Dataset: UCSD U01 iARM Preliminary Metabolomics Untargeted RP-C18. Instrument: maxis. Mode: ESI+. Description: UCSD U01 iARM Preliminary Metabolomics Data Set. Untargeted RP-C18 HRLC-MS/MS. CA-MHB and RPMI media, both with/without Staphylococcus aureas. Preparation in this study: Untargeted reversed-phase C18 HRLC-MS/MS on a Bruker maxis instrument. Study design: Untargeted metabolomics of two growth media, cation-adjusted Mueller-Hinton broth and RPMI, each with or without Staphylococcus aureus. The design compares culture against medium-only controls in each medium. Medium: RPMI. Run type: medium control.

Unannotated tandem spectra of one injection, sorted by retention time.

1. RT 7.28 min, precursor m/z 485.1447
      peak        m/z  INTENSITY
================================
         1    135.044         14
         2    173.008         12
         3    251.183         11
         4    275.196         11
         5    300.930         12
         6    357.154         12
         7    357.266         12
         8    397.321         12
         9    411.960         14
        10    485.146        100

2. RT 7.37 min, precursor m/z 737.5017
      peak        m/z  INTENSITY
================================
         1    133.088          5
         2    177.010          5
         3    212.167          5
         4    240.092          5
         5    321.146          5
         6    437.192          5
         7    520.860          4
         8    535.005          5
         9    628.290          5
        10    737.501        100

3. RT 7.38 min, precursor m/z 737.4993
      peak        m/z  INTENSITY
================================
         1     84.047          6
         2    233.129          5
         3    326.204         10
         4    422.803          5
         5    457.067          5
         6    470.311          5
         7    676.011          6
         8    681.378          5
         9    693.025          5
        10    737.498        100

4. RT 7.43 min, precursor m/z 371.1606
      peak        m/z  INTENSITY
================================
         1     82.065         18
         2     98.098         13
         3     98.986         14
         4    119.089         14
         5    175.015         29
         6    204.142         14
         7    297.993         18
         8    312.941         14
         9    324.324         16
        10    371.162        100

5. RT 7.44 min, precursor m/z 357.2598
      peak        m/z  INTENSITY
================================
         1    150.058         10
         2    160.073         12
         3    177.969         10
         4    190.989         10
         5    205.123         12
         6    249.133         10
         7    272.929         12
         8    279.105         10
         9    298.194         10
        10    357.257        100

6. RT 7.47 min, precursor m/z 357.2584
      peak        m/z  INTENSITY
================================
         1     78.983         13
         2    119.037         10
         3    134.947         14
         4    144.094         10
         5    155.164         11
         6    207.124         11
         7    296.294         18
         8    297.289         11
         9    339.212         12
        10    357.257        100

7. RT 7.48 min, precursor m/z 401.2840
      peak        m/z  INTENSITY
================================
         1     97.100          4
         2     98.098          4
         3    163.075          4
         4    235.951          4
         5    261.137          4
         6    296.293        100
         7    297.297         30
         8    302.957          4
         9    346.086          4
        10    401.287         29

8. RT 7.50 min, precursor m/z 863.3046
      peak        m/z  INTENSITY
================================
         1    236.076          4
         2    242.284         64
         3    243.287         14
         4    357.148          4
         5    371.168          5
         6    540.012          7
         7    622.029        100
         8    623.027         12
         9    624.050          4
        10    626.276          4

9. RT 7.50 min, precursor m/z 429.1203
      peak        m/z  INTENSITY
================================
         1    115.074         39
         2    130.091         12
         3    174.091         12
         4    182.157         14
         5    371.161        100
         6    371.779         12
         7    372.167         26
         8    373.157         20
         9    407.174         11
        10    427.137         27

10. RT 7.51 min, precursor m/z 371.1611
      peak        m/z  INTENSITY
================================
         1    165.079          9
         2    181.005         11
         3    201.080          8
         4    210.228          9
         5    212.175          9
         6    243.002         12
         7    245.017          8
         8    306.173         10
         9    324.321         15
        10    371.161        100

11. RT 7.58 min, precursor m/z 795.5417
      peak        m/z  INTENSITY
================================
         1     89.073         11
         2    135.104          9
         3    163.110          9
         4    167.102          9
         5    171.096          9
         6    176.067          9
         7    371.162         11
         8    428.693          9
         9    762.233         10
        10    795.543        100

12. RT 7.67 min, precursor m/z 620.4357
      peak        m/z  INTENSITY
================================
         1    233.190         14
         2    331.951         19
         3    393.971         35
         4    413.976         16
         5    455.987         20
         6    475.994         26
         7    477.989         42
         8    540.005        100
         9    541.006         14
        10    558.015         42

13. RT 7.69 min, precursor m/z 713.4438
      peak        m/z  INTENSITY
================================
         1    164.933         10
         2    176.072         10
         3    242.283         10
         4    397.293         11
         5    399.175         18
         6    400.183         12
         7    419.184         12
         8    513.401         10
         9    654.311         11
        10    713.445        100

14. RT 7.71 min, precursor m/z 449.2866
      peak        m/z  INTENSITY
================================
         1     66.942          6
         2     80.949          7
         3     91.056          7
         4    119.087         12
         5    120.086         10
         6    135.003          6
         7    171.065          7
         8    178.946          6
         9    276.200          7
        10    449.285        100

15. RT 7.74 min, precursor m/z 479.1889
      peak        m/z  INTENSITY
================================
         1     80.949         16
         2    143.127         12
         3    146.979         22
         4    148.001         14
         5    196.869         13
         6    221.055         20
         7    321.142         56
         8    421.232        100
         9    422.241         22
        10    463.310         12

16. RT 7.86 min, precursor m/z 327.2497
      peak        m/z  INTENSITY
================================
         1     99.061          9
         2    116.073          9
         3    184.207          9
         4    186.168         10
         5    186.221        100
         6    187.224         10
         7    211.033          9
         8    211.146          9
         9    288.248         10
        10    327.249         47

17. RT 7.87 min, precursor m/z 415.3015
      peak        m/z  INTENSITY
================================
         1     80.951         10
         2     95.101          7
         3    109.069          7
         4    119.084         17
         5    121.062          7
         6    137.001          8
         7    149.100          7
         8    318.980          9
         9    397.281          8
        10    415.302        100

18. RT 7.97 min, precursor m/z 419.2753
      peak        m/z  INTENSITY
================================
         1    183.091         14
         2    187.089          6
         3    288.113         16
         4    293.135          8
         5    331.164          7
         6    366.164          8
         7    381.171         10
         8    395.221         10
         9    417.251          6
        10    419.275        100

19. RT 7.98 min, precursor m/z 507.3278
      peak        m/z  INTENSITY
================================
         1     99.045          3
         2    122.068          3
         3    127.040          4
         4    155.070          4
         5    188.064          5
         6    381.186          3
         7    404.905          3
         8    421.260          3
         9    505.337          4
        10    507.328        100

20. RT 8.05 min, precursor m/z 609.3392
      peak        m/z  INTENSITY
================================
         1    177.124          2
         2    297.172          2
         3    385.182          2
         4    542.244          2
         5    594.481          2
         6    606.428          4
         7    607.327          2
         8    607.423          2
         9    607.479          3
        10    609.339        100

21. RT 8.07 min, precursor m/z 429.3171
      peak        m/z  INTENSITY
================================
         1    178.157          4
         2    222.971          2
         3    294.310          3
         4    324.332          3
         5    380.386         10
         6    381.393         12
         7    384.216          2
         8    426.395          4
         9    427.390          4
        10    429.318        100

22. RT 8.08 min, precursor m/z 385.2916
      peak        m/z  INTENSITY
================================
         1     84.089          4
         2     88.078          4
         3    109.053          4
         4    119.089          3
         5    133.097          4
         6    181.176          3
         7    216.892          4
         8    264.172          4
         9    336.283          3
        10    385.291        100

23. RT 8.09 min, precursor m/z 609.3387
      peak        m/z  INTENSITY
================================
         1    113.069          7
         2    133.081          7
         3    164.925          7
         4    167.180          6
         5    208.078          7
         6    221.140          6
         7    310.155          6
         8    607.321          6
         9    607.381         11
        10    609.338        100

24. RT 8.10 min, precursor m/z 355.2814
      peak        m/z  INTENSITY
================================
         1     98.109          8
         2    124.084          8
         3    127.094          8
         4    165.117          8
         5    192.062          8
         6    230.140         12
         7    231.124         12
         8    250.090         10
         9    258.143          8
        10    355.281        100

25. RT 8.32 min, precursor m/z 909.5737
      peak        m/z  INTENSITY
================================
         1     87.047          3
         2    125.062          4
         3    198.976          3
         4    246.875          4
         5    286.294          3
         6    568.150          3
         7    587.233          3
         8    859.335          3
         9    906.621          3
        10    909.574        100

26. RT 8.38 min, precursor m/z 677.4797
      peak        m/z  INTENSITY
================================
         1    129.060          7
         2    219.171         11
         3    255.835          6
         4    267.120         26
         5    268.122          7
         6    323.182         27
         7    415.173          7
         8    471.233          8
         9    675.517          6
        10    677.479        100

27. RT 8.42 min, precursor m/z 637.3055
      peak        m/z  INTENSITY
================================
         1    147.117          9
         2    337.024         26
         3    393.086         29
         4    469.116          6
         5    525.180         33
         6    526.183          8
         7    581.244        100
         8    582.246         30
         9    583.248          6
        10    637.305         30

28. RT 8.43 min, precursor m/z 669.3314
      peak        m/z  INTENSITY
================================
         1    181.026         62
         2    227.046         16
         3    283.109         19
         4    313.118         49
         5    369.181        100
         6    370.184         16
         7    557.203         37
         8    613.267         60
         9    614.271         18
        10    669.331         59

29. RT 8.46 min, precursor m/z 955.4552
      peak        m/z  INTENSITY
================================
         1    337.022          8
         2    525.180         25
         3    526.182          8
         4    581.242         79
         5    582.245         22
         6    583.252         14
         7    637.305        100
         8    638.306         49
         9    639.313         11
        10    951.588          9

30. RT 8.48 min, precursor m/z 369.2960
      peak        m/z  INTENSITY
================================
         1     97.102          8
         2    135.120          9
         3    138.099          8
         4    147.119          9
         5    151.151          8
         6    174.139          8
         7    183.180         10
         8    220.180          8
         9    328.076         12
        10    369.294        100

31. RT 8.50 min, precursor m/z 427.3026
      peak        m/z  INTENSITY
================================
         1    116.971          5
         2    142.832          5
         3    151.019          5
         4    175.111          5
         5    246.005          5
         6    285.037          5
         7    356.102          7
         8    381.303          5
         9    425.280          9
        10    427.301        100

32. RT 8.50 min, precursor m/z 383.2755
      peak        m/z  INTENSITY
================================
         1     95.097         11
         2    138.123         11
         3    174.078         10
         4    177.129         11
         5    184.887         11
         6    209.154         10
         7    216.000         10
         8    254.857         10
         9    283.281         10
        10    383.275        100

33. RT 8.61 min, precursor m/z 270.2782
      peak        m/z  INTENSITY
================================
         1     49.967          7
         2     96.084          7
         3    147.110          9
         4    148.085          9
         5    160.979          7
         6    172.081          7
         7    226.254          7
         8    244.772          9
         9    254.246         13
        10    270.277        100

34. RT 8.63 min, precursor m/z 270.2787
      peak        m/z  INTENSITY
================================
         1    107.059         16
         2    115.966         14
         3    124.084         13
         4    133.931         13
         5    148.088         15
         6    172.172         17
         7    186.079         15
         8    189.109         13
         9    224.112         13
        10    270.278        100

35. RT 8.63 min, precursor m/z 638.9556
      peak        m/z  INTENSITY
================================
         1     88.048         42
         2    117.091        100
         3    147.119         51
         4    175.140         62
         5    233.175         93
         6    393.088         68
         7    429.288         38
         8    563.381         47
         9    581.234         85
        10    637.302         47

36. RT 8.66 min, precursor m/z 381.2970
      peak        m/z  INTENSITY
================================
         1     93.070         74
         2     97.071         71
         3    111.120         71
         4    121.102         67
         5    129.112         80
         6    149.132        100
         7    222.114         64
         8    303.303         87
         9    338.339         95
        10    352.354         64

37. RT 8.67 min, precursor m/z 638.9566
      peak        m/z  INTENSITY
================================
         1    117.091         78
         2    165.034         77
         3    175.133         56
         4    233.177         58
         5    242.857         59
         6    337.025         47
         7    353.188         92
         8    471.692         49
         9    581.245         91
        10    637.336        100

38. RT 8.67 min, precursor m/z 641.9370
      peak        m/z  INTENSITY
================================
         1    117.089         19
         2    133.087         11
         3    172.031         10
         4    245.164          9
         5    331.206          9
         6    415.256          9
         7    505.330         10
         8    563.377         10
         9    640.421         32
        10    641.936        100

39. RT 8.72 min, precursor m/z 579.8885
      peak        m/z  INTENSITY
================================
         1     87.046         96
         2    151.154         54
         3    157.124         64
         4    203.130         55
         5    359.204         68
         6    381.302         54
         7    386.242         51
         8    530.323         52
         9    559.361        100
        10    577.577         73

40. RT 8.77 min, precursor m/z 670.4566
      peak        m/z  INTENSITY
================================
         1    175.136          4
         2    177.117          3
         3    203.133          3
         4    234.176          4
         5    389.246          4
         6    429.283          4
         7    505.344          3
         8    622.031          4
         9    623.025          4
        10    670.456        100

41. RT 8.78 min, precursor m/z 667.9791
      peak        m/z  INTENSITY
================================
         1    117.092         81
         2    133.086         41
         3    331.212         40
         4    371.240         59
         5    389.243         38
         6    429.281         58
         7    447.290         51
         8    487.331         33
         9    563.371         44
        10    622.033        100

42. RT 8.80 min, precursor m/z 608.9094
      peak        m/z  INTENSITY
================================
         1     87.046        100
         2    117.092         18
         3    203.132         17
         4    261.164         14
         5    310.300         15
         6    359.211         12
         7    588.386         29
         8    588.879         19
         9    589.401         15
        10    607.375         13

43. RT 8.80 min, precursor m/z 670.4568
      peak        m/z  INTENSITY
================================
         1     87.051         10
         2    103.078         11
         3    115.076         16
         4    117.091         17
         5    184.889          8
         6    233.177          9
         7    621.427         11
         8    622.024         12
         9    646.950          8
        10    670.456        100

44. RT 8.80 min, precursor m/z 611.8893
      peak        m/z  INTENSITY
================================
         1     87.045         12
         2    203.130          8
         3    310.308         10
         4    341.193          7
         5    475.297          7
         6    588.381         11
         7    588.887         14
         8    589.383         11
         9    609.337         13
        10    611.891        100

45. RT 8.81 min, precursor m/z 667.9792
      peak        m/z  INTENSITY
================================
         1    108.088         18
         2    117.094         26
         3    157.119         15
         4    175.133         15
         5    177.175         14
         6    221.138         15
         7    397.354         14
         8    447.293         20
         9    622.031        100
        10    641.420         14

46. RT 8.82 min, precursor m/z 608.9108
      peak        m/z  INTENSITY
================================
         1     87.046        100
         2    203.130         38
         3    255.154         34
         4    261.167         30
         5    417.249         36
         6    533.331         31
         7    588.381         40
         8    588.882         29
         9    589.386         29
        10    591.379         37

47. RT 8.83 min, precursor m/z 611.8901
      peak        m/z  INTENSITY
================================
         1     87.046         29
         2    191.017          7
         3    282.276          9
         4    285.011          9
         5    476.306          9
         6    588.385         11
         7    588.888         18
         8    609.340         27
         9    610.346         15
        10    611.894        100

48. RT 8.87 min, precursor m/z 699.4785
      peak        m/z  INTENSITY
================================
         1    117.092          6
         2    157.126          4
         3    175.132          3
         4    233.174          3
         5    311.291          8
         6    313.196          6
         7    371.242          3
         8    447.295          3
         9    505.330          3
        10    699.475        100

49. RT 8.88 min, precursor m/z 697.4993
      peak        m/z  INTENSITY
================================
         1    117.093        100
         2    118.095         29
         3    175.134         37
         4    186.126         53
         5    233.175         53
         6    291.214         33
         7    311.294         83
         8    313.199         43
         9    429.282         31
        10    621.456         30

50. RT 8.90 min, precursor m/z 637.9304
      peak        m/z  INTENSITY
================================
         1     87.047        100
         2     88.052         33
         3    203.129         87
         4    291.216         33
         5    339.253         35
         6    345.134         34
         7    429.287         31
         8    457.280         36
         9    591.634         35
        10    617.400         56

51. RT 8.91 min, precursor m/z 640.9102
      peak        m/z  INTENSITY
================================
         1     87.045         44
         2    117.088         22
         3    133.086         22
         4    177.112         22
         5    203.126         16
         6    221.060         21
         7    617.407         29
         8    638.390         18
         9    638.439         16
        10    640.915        100

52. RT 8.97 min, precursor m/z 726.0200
      peak        m/z  INTENSITY
================================
         1     99.081         44
         2    117.092         47
         3    118.092         40
         4    175.134        100
         5    176.137         51
         6    186.125         53
         7    233.173         56
         8    255.151         33
         9    371.238         56
        10    429.283         61

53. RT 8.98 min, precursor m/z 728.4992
      peak        m/z  INTENSITY
================================
         1    117.093         10
         2    175.134          7
         3    233.174          5
         4    291.219          3
         5    313.195          4
         6    389.249          4
         7    429.281          3
         8    621.423          2
         9    679.455          3
        10    728.500        100

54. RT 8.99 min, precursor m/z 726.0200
      peak        m/z  INTENSITY
================================
         1    117.092        100
         2    175.131         66
         3    186.125         48
         4    215.145         35
         5    233.174         51
         6    291.217         47
         7    389.253         39
         8    447.292         42
         9    563.364         35
        10    679.464         50

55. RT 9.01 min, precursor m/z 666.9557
      peak        m/z  INTENSITY
================================
         1     87.046         66
         2    157.118         26
         3    203.130         39
         4    341.196         40
         5    417.242         35
         6    617.406         33
         7    622.034        100
         8    646.426         43
         9    646.927         44
        10    647.429         33

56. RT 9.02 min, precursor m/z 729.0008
      peak        m/z  INTENSITY
================================
         1    175.133          6
         2    233.174          8
         3    314.205          6
         4    331.208          7
         5    447.295          5
         6    505.335          7
         7    564.377          6
         8    680.465          7
         9    727.489         22
        10    729.003        100

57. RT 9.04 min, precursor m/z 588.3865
      peak        m/z  INTENSITY
================================
         1    157.125         15
         2    184.886          9
         3    507.319          9
         4    536.251          8
         5    565.377          9
         6    565.436          9
         7    565.877         18
         8    566.877          8
         9    585.425         11
        10    588.387        100

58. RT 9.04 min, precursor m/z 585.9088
      peak        m/z  INTENSITY
================================
         1     80.962         45
         2     87.050         56
         3    115.075         46
         4    157.125         46
         5    283.109         58
         6    429.287         61
         7    565.378        100
         8    578.673         47
         9    582.868         62
        10    583.898         64

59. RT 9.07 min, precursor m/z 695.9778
      peak        m/z  INTENSITY
================================
         1     87.048        100
         2    162.053         21
         3    203.130         53
         4    215.167         28
         5    261.174         28
         6    319.217         28
         7    591.366         24
         8    646.429         23
         9    675.450         55
        10    675.956         45

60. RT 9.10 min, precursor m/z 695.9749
      peak        m/z  INTENSITY
================================
         1     87.046        100
         2    117.092         28
         3    203.130         24
         4    204.131         26
         5    319.211         25
         6    399.236         26
         7    429.275         26
         8    675.453         66
         9    675.951         25
        10    676.449         39

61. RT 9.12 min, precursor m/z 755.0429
      peak        m/z  INTENSITY
================================
         1    115.076         26
         2    117.092        100
         3    157.124         26
         4    175.134         82
         5    186.126         33
         6    233.174         74
         7    284.818         25
         8    291.213         29
         9    487.323         35
        10    503.310         33

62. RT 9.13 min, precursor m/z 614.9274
      peak        m/z  INTENSITY
================================
         1     87.047         30
         2    111.120         51
         3    157.120        100
         4    190.904         30
         5    411.285         41
         6    429.285         43
         7    488.325         47
         8    573.361         31
         9    594.405         46
        10    611.398         38

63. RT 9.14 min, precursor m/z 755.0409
      peak        m/z  INTENSITY
================================
         1     99.082         50
         2    117.093        100
         3    175.133         88
         4    186.124         57
         5    233.174         80
         6    291.216         59
         7    313.198         68
         8    331.213         56
         9    389.252         55
        10    487.322         57

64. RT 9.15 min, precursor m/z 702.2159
      peak        m/z  INTENSITY
================================
         1    223.063         63
         2    225.046         41
         3    281.049         54
         4    285.012         48
         5    299.061         84
         6    355.072        100
         7    357.063         38
         8    359.028         75
         9    360.028         36
        10    371.100         53

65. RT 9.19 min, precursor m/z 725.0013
      peak        m/z  INTENSITY
================================
         1     87.047        100
         2    117.093         29
         3    145.087         21
         4    175.136         17
         5    203.130         59
         6    233.171         14
         7    417.248         17
         8    475.303         21
         9    704.474         40
        10    704.977         27

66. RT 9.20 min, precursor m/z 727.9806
      peak        m/z  INTENSITY
================================
         1     87.046         23
         2    203.131          8
         3    261.172          4
         4    399.232          4
         5    475.292          5
         6    649.418          4
         7    704.481          8
         8    704.978         15
         9    705.480          5
        10    727.979        100

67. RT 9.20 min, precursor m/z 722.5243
      peak        m/z  INTENSITY
================================
         1     87.047        100
         2     88.049         29
         3    117.092         61
         4    145.089         28
         5    203.132         68
         6    233.178         34
         7    291.216         35
         8    417.252         35
         9    475.293         46
        10    649.428         28

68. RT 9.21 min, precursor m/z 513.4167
      peak        m/z  INTENSITY
================================
         1     89.065         17
         2    107.969         20
         3    120.086         18
         4    170.122         19
         5    190.910         17
         6    283.265         23
         7    464.487         41
         8    465.496         20
         9    511.405         23
        10    513.419        100

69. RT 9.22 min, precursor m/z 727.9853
      peak        m/z  INTENSITY
================================
         1     87.047         15
         2    118.099          5
         3    145.087          5
         4    258.169          5
         5    417.257          8
         6    475.289          6
         7    533.338          6
         8    704.480          7
         9    704.982         13
        10    727.983        100

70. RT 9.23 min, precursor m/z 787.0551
      peak        m/z  INTENSITY
================================
         1    117.093         11
         2    175.135         15
         3    186.129          8
         4    215.147          7
         5    233.177          8
         6    331.218          7
         7    371.237          8
         8    785.049          6
         9    785.542         10
        10    787.052        100

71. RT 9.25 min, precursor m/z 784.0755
      peak        m/z  INTENSITY
================================
         1    115.076         19
         2    117.093        100
         3    175.135         48
         4    186.125         36
         5    233.179         21
         6    255.162         22
         7    291.223         18
         8    331.220         23
         9    429.291         28
        10    680.486         18

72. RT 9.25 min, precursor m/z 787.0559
      peak        m/z  INTENSITY
================================
         1    115.079          5
         2    117.092         12
         3    175.136         14
         4    186.122          5
         5    203.135          6
         6    233.179          4
         7    331.214          5
         8    389.259          5
         9    785.546         14
        10    787.052        100

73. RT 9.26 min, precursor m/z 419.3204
      peak        m/z  INTENSITY
================================
         1     93.033         12
         2    108.047         11
         3    146.099         12
         4    146.987         11
         5    149.027        100
         6    149.051         13
         7    176.070         13
         8    184.926         10
         9    301.156         11
        10    417.265         15

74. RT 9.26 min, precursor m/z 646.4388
      peak        m/z  INTENSITY
================================
         1    107.972         13
         2    158.130         17
         3    394.069         11
         4    417.262         14
         5    475.299         13
         6    487.323         16
         7    604.044         11
         8    623.437         20
         9    623.932         11
        10    646.440        100

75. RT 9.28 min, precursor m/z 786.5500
      peak        m/z  INTENSITY
================================
         1    115.075          6
         2    117.093         14
         3    175.137          8
         4    186.127         12
         5    233.180          6
         6    387.233          7
         7    505.340          9
         8    563.383          8
         9    622.422          6
        10    786.550        100

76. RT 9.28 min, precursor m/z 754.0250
      peak        m/z  INTENSITY
================================
         1     87.047        100
         2    117.094         24
         3    145.085         20
         4    203.129         89
         5    229.147         18
         6    233.182         20
         7    261.172         23
         8    417.248         17
         9    591.382         16
        10    733.497         29

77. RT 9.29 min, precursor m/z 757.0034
      peak        m/z  INTENSITY
================================
         1     87.047         21
         2    115.079          4
         3    200.124          6
         4    203.129          6
         5    261.175          6
         6    417.256          5
         7    533.339          5
         8    733.496         16
         9    733.999          7
        10    757.003        100

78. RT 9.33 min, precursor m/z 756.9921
      peak        m/z  INTENSITY
================================
         1     87.047         24
         2    200.119         11
         3    203.124         10
         4    261.170          9
         5    284.809         12
         6    399.241          8
         7    733.491          7
         8    733.995         11
         9    734.487          9
        10    756.991        100

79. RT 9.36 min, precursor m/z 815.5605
      peak        m/z  INTENSITY
================================
         1     99.080          6
         2    117.091         18
         3    157.104          6
         4    175.134         15
         5    186.125         16
         6    233.173         13
         7    284.810          7
         8    331.207          6
         9    389.249          8
        10    815.558        100

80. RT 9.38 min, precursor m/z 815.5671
      peak        m/z  INTENSITY
================================
         1     97.063          7
         2    117.094         22
         3    175.135         17
         4    190.908          9
         5    233.175         10
         6    291.218          6
         7    371.240          5
         8    387.246          5
         9    429.287          6
        10    815.565        100

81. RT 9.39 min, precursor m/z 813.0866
      peak        m/z  INTENSITY
================================
         1    117.095         96
         2    175.135         84
         3    186.126        100
         4    233.179         67
         5    255.156         43
         6    313.198         42
         7    429.291         53
         8    447.296         43
         9    505.353         42
        10    679.467         44

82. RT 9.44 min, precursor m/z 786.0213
      peak        m/z  INTENSITY
================================
         1     87.047         15
         2    200.123          8
         3    229.144          8
         4    284.817          7
         5    475.299         12
         6    573.368          8
         7    650.436          7
         8    763.013         10
         9    763.535          8
        10    786.025        100

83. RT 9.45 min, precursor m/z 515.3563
      peak        m/z  INTENSITY
================================
         1     87.043         11
         2    124.125         11
         3    184.895         11
         4    190.903         19
         5    204.059         12
         6    238.827         10
         7    303.830         11
         8    345.129         11
         9    371.162         17
        10    515.361        100

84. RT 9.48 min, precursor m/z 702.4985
      peak        m/z  INTENSITY
================================
         1     81.069         37
         2     99.083         36
         3    117.094         49
         4    157.124        100
         5    206.139         54
         6    242.850         36
         7    429.287         39
         8    681.970         38
         9    698.964         40
        10    699.463         67

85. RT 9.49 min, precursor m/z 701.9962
      peak        m/z  INTENSITY
================================
         1    115.080         22
         2    117.092         19
         3    157.123        100
         4    190.906         32
         5    215.171         28
         6    222.090         19
         7    234.177         28
         8    367.182         23
         9    681.970         29
        10    699.939         24

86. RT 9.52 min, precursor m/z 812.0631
      peak        m/z  INTENSITY
================================
         1     87.047        100
         2    117.091         24
         3    145.087         17
         4    175.135         24
         5    200.120         29
         6    203.132         86
         7    258.159         19
         8    319.214         27
         9    765.501         18
        10    792.536         19

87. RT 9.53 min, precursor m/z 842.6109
      peak        m/z  INTENSITY
================================
         1    117.092        100
         2    118.099         28
         3    175.133         62
         4    186.125         54
         5    190.909         32
         6    233.177         44
         7    291.220         26
         8    302.722         20
         9    429.292         31
        10    621.415         22

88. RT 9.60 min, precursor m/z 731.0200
      peak        m/z  INTENSITY
================================
         1    117.095         59
         2    157.122        100
         3    175.131         32
         4    487.325         31
         5    699.479         31
         6    708.470         32
         7    711.491         31
         8    727.476         58
         9    727.939         34
        10    728.494         59

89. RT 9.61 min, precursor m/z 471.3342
      peak        m/z  INTENSITY
================================
         1     80.952         12
         2    138.903         16
         3    163.059         11
         4    184.887         14
         5    184.981         11
         6    203.222         10
         7    275.255         12
         8    351.011         10
         9    469.340         13
        10    471.334        100

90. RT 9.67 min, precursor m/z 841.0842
      peak        m/z  INTENSITY
================================
         1     87.047        100
         2    115.078         45
         3    117.092         36
         4    145.087         40
         5    203.131         81
         6    204.131         32
         7    233.171         33
         8    262.175         32
         9    341.203         31
        10    573.375         40

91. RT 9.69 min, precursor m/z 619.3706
      peak        m/z  INTENSITY
================================
         1    125.993         22
         2    269.937         13
         3    393.973         16
         4    415.976         15
         5    455.991         31
         6    475.997         19
         7    477.993         27
         8    540.010        100
         9    558.022         30
        10    619.371         51

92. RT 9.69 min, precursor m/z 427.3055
      peak        m/z  INTENSITY
================================
         1     95.105         16
         2    109.102         11
         3    140.082         13
         4    140.906         10
         5    184.892         10
         6    205.119         10
         7    266.046         12
         8    296.281         14
         9    328.011         11
        10    427.303        100

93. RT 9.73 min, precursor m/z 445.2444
      peak        m/z  INTENSITY
================================
         1    149.027         11
         2    162.014         12
         3    189.108         10
         4    235.112         10
         5    313.199         14
         6    315.676         10
         7    341.192         30
         8    399.239         21
         9    443.336         28
        10    445.243        100

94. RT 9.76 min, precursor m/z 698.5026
      peak        m/z  INTENSITY
================================
         1     71.047         15
         2     87.046         20
         3    115.076         13
         4    119.087        100
         5    133.069         16
         6    135.090         17
         7    186.889         14
         8    400.732         14
         9    681.467         20
        10    698.493         42

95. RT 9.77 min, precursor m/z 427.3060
      peak        m/z  INTENSITY
================================
         1    140.148         14
         2    170.965         10
         3    177.992          9
         4    188.988         10
         5    210.011          9
         6    218.931          9
         7    252.153         10
         8    288.089          9
         9    425.283         17
        10    427.305        100

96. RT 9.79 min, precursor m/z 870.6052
      peak        m/z  INTENSITY
================================
         1     87.045        100
         2     99.083         20
         3    117.091         26
         4    203.130         44
         5    261.167         31
         6    371.242         19
         7    465.906         20
         8    649.415         25
         9    765.498         25
        10    850.097         19

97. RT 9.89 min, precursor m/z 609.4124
      peak        m/z  INTENSITY
================================
         1     87.048         21
         2    176.067         19
         3    283.283         21
         4    299.062         17
         5    379.231         18
         6    496.326         15
         7    506.347         18
         8    554.869         17
         9    588.889         19
        10    609.416        100

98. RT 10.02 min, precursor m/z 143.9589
      peak        m/z  INTENSITY
================================
         1     84.940         13
         2     84.961         20
         3    100.115         11
         4    103.957         13
         5    115.053         10
         6    121.966        100
         7    123.971         21
         8    126.967         12
         9    128.976         15
        10    131.963         19
